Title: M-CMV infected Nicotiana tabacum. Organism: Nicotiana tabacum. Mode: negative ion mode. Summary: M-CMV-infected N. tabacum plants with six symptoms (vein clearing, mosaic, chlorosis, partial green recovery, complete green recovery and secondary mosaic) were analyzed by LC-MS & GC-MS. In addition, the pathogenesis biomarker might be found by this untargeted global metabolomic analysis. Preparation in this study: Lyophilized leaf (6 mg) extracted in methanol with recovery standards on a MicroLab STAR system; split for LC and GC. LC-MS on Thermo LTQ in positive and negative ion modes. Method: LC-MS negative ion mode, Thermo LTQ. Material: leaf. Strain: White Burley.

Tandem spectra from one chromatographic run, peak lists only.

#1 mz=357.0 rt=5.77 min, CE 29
295.3 (23)  296.4 (6)  313.2 (100)  314.2 (23)  325.3 (5)
331.4 (16)  332.4 (3)  339.3 (3)  356.6 (4)

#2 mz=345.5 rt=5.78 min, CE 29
313.3 (100)  314.3 (24)  331.2 (30)  332.3 (8)

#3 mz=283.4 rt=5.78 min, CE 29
239.3 (5)  252.0 (4)  265.2 (96)  266.4 (9)  283.3 (100)

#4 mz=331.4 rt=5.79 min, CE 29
313.3 (100)  314.3 (24)  331.3 (27)

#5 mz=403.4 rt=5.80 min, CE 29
148.9 (10)  313.3 (75)  314.4 (15)  331.3 (16)  332.5 (3)
387.3 (100)  388.3 (30)

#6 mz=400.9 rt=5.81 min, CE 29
145.8 (9)  151.0 (5)  169.0 (21)  207.2 (5)  254.2 (6)
267.3 (20)  269.2 (14)  280.3 (5)  283.2 (57)  284.3 (9)
295.2 (16)  309.5 (15)  311.4 (79)  318.3 (6)  327.3 (16)
337.1 (18)  338.5 (7)  342.6 (8)  343.5 (10)  355.1 (23)
356.1 (6)  357.3 (23)  359.4 (8)  368.5 (13)  369.5 (50)
370.3 (16)  371.8 (10)  373.1 (28)  381.5 (19)  382.3 (27)
383.4 (100)  384.5 (29)  385.5 (88)  386.5 (16)  392.5 (12)
401.0 (60)

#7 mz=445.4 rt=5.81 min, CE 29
191.0 (14)  295.3 (5)  313.2 (100)  314.3 (22)  331.3 (20)
332.4 (5)  415.3 (39)  416.5 (13)  427.5 (15)  428.4 (4)

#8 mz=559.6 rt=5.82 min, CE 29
427.3 (100)  428.5 (32)

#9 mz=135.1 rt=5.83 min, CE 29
70.9 (1)  72.9 (1)  74.1 (1)  74.7 (3)  88.9 (4)
90.9 (39)  102.9 (3)  103.9 (1)  105.0 (1)  106.9 (3)
107.8 (3)  114.0 (1)  114.9 (1)  115.8 (4)  116.9 (12)
134.9 (100)

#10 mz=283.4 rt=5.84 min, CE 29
265.2 (73)  266.3 (11)  283.2 (100)

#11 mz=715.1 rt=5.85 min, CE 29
283.2 (100)

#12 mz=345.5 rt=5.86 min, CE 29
313.4 (100)  314.4 (23)  331.3 (29)  332.3 (9)

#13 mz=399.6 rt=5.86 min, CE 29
237.9 (25)  254.2 (12)  257.1 (12)  261.0 (26)  288.7 (6)
309.3 (11)  319.2 (19)  342.3 (22)  355.7 (74)  356.5 (9)
358.6 (14)  367.3 (31)  371.2 (14)  372.7 (31)  383.5 (97)
386.3 (26)  397.9 (100)  399.5 (67)

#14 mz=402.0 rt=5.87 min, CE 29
148.9 (9)  283.2 (29)  313.4 (33)  331.4 (8)  355.7 (3)
356.8 (100)  387.3 (60)

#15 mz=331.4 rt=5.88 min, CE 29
313.3 (100)  314.3 (22)  331.2 (26)

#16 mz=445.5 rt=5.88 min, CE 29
191.0 (12)  295.4 (5)  313.3 (100)  314.3 (21)  331.3 (19)
332.3 (5)  415.4 (40)  416.4 (12)  427.3 (14)  428.4 (5)

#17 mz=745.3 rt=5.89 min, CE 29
249.2 (42)  255.1 (17)  277.1 (100)  279.3 (22)  391.4 (2)
415.2 (8)  485.1 (6)  489.4 (4)  507.4 (4)  513.2 (10)
743.8 (5)

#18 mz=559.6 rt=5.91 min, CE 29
427.4 (100)  428.4 (32)

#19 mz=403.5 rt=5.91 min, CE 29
148.9 (11)  313.4 (80)  314.4 (15)  331.4 (17)  332.5 (3)
385.4 (2)  387.4 (100)  388.4 (30)

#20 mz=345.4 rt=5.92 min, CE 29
313.3 (100)  314.3 (19)  331.3 (28)  332.4 (7)

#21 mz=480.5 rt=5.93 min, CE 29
408.5 (9)  409.5 (100)  410.5 (23)  421.3 (3)  423.4 (7)
424.4 (71)  425.4 (18)  437.3 (4)

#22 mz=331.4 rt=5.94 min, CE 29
313.4 (100)  314.4 (20)  331.3 (26)

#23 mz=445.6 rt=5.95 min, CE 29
191.0 (12)  295.3 (5)  313.3 (100)  314.3 (21)  331.2 (20)
332.4 (4)  415.4 (39)  416.4 (13)  427.5 (14)  428.4 (4)

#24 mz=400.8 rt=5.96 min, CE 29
144.5 (8)  157.0 (7)  199.3 (9)  209.8 (11)  214.2 (8)
218.3 (10)  219.2 (18)  267.6 (7)  268.3 (7)  269.2 (8)
283.3 (17)  290.3 (7)  294.9 (29)  309.2 (11)  311.2 (66)
320.5 (12)  325.3 (8)  331.3 (11)  338.5 (15)  339.3 (7)
355.2 (8)  356.5 (13)  357.3 (9)  358.2 (14)  364.8 (12)
369.4 (35)  371.2 (26)  372.3 (19)  381.8 (9)  382.7 (47)
383.5 (100)  385.4 (14)  386.5 (14)  387.9 (10)  399.1 (19)
401.0 (67)

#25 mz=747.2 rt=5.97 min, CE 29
249.2 (9)  251.2 (52)  255.2 (3)  277.1 (100)  278.1 (2)
279.2 (8)  487.2 (6)  511.4 (4)  513.1 (8)  655.8 (3)

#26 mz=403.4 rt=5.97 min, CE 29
149.0 (11)  313.3 (76)  314.2 (16)  331.2 (15)  332.3 (3)
385.4 (2)  387.4 (100)  388.4 (27)

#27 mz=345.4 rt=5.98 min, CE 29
313.3 (100)  314.3 (23)  331.3 (29)  332.4 (8)

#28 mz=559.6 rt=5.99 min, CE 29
427.5 (100)  428.5 (31)

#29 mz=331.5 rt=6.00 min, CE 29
313.2 (100)  314.2 (23)  331.3 (25)

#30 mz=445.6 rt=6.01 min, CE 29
190.9 (13)  192.0 (2)  295.2 (5)  313.2 (100)  314.2 (21)
331.4 (21)  332.4 (4)  415.4 (42)  416.4 (13)  427.4 (14)
428.6 (5)
